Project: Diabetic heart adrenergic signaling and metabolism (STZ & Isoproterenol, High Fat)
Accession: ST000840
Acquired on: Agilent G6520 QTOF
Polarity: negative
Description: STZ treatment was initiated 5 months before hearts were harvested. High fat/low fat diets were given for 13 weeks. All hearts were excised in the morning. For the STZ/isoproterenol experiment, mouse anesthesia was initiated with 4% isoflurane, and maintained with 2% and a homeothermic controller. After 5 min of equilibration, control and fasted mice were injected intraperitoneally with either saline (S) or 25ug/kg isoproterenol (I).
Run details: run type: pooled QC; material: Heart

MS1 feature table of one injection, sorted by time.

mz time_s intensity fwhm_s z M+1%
869.986 556 1.1e3 15 - -
871.992 556 1.1e3 13 - -
501.011 556 1.1e3 6 - -
379.030 556 9.9e2 7 - -
227.189 556 9.5e2 33 - -
609.077 556 9.2e2 9 - -
665.041 557 4.2e3 16 1 25
354.016 557 1.9e3 30 - -
599.477 557 1.2e3 51 - -
237.079 557 1.1e3 13 - -
526.020 557 9.3e2 9 - -
183.007 558 1.8e3 26 - -
722.997 558 1.8e3 16 - -
556.950 558 1.7e3 26 - -
724.995 558 1.5e3 23 - -
489.117 558 1.5e3 17 - -
891.044 558 1.2e3 13 - -
308.019 558 1.2e3 24 - -
835.084 558 1.2e3 19 - -
144.060 558 1.1e3 12 - -
67.025 558 8.8e2 21 - -
289.037 558 8.6e2 12 - -
1015.524 558 8.5e2 39 - -
599.211 558 8.4e2 21 - -
884.510 559 3.9e3 42 - -
896.563 559 1.3e3 74 - -
893.042 559 1.1e3 19 - -
562.499 559 1.1e3 25 - -
765.498 559 1.0e3 11 - -
991.921 559 9.1e2 138 - -
1121.985 559 9.0e2 48 - -
938.981 559 8.7e2 22 - -
520.046 560 3.5e3 17 - -
395.085 560 2.2e3 12 - -
504.054 560 2.1e3 25 - -
554.951 560 2.0e3 18 - -
833.085 560 1.8e3 17 - -
175.077 560 1.7e3 19 - -
633.961 560 1.2e3 18 - -
510.172 560 1.1e3 19 - -
327.220 560 1.0e3 24 - -
1001.128 560 9.9e2 13 - -
542.029 560 9.8e2 12 - -
343.113 560 9.8e2 14 - -
914.094 560 9.0e2 17 - -
797.147 560 8.8e2 10 - -
351.999 561 4.3e3 22 - -
686.095 561 4.0e3 17 - -
576.006 561 3.3e3 20 - -
540.031 561 2.3e3 22 - -
650.126 561 2.2e3 12 - -
744.051 561 2.0e3 17 - -
688.092 561 1.8e3 17 - -
854.141 561 1.8e3 16 - -
650.188 561 1.2e3 8 - -
687.085 561 1.2e3 14 - -
483.075 561 1.1e3 14 - -
655.018 561 1.0e3 14 - -
691.948 561 1.0e3 25 - -
672.099 561 9.2e2 13 - -
875.197 561 8.8e2 12 - -
804.008 561 8.7e2 17 - -
1059.087 561 8.4e2 12 - -
707.150 562 2.6e3 14 - -
628.521 562 2.6e3 86 1 46
409.956 562 2.4e3 21 - -
232.035 562 1.9e3 17 - -
746.047 562 1.7e3 16 1 34
796.182 562 1.6e3 17 - -
930.528 562 1.5e3 23 - -
600.472 562 1.3e3 38 - -
379.026 562 1.2e3 17 - -
912.096 562 1.2e3 14 - -
709.144 562 1.0e3 10 - -
1036.581 562 9.4e2 23 1 57
256.077 562 8.7e2 6 - -
144.057 562 8.4e2 18 - -
407.959 563 3.3e3 22 - -
364.105 563 1.2e3 16 - -
915.518 563 1.2e3 24 - -
149.025 563 1.1e3 27 - -
599.210 563 1.1e3 41 - -
802.010 563 9.9e2 16 - -
306.984 563 9.8e2 18 - -
817.239 563 9.7e2 11 - -
568.130 563 9.4e2 9 - -
542.097 563 8.8e2 12 - -
649.196 564 3.5e3 14 - -
482.141 564 3.4e3 17 - -
671.171 564 1.8e3 14 - -
280.224 564 1.4e3 80 - -
635.961 564 1.2e3 18 - -
465.915 564 1.2e3 6 - -
767.099 564 1.0e3 15 - -
693.148 564 9.5e2 13 - -
876.132 564 9.0e2 9 - -
578.002 565 2.5e3 19 - -
547.084 565 2.0e3 18 - -
599.055 565 2.0e3 15 - -
504.123 565 1.5e3 17 - -
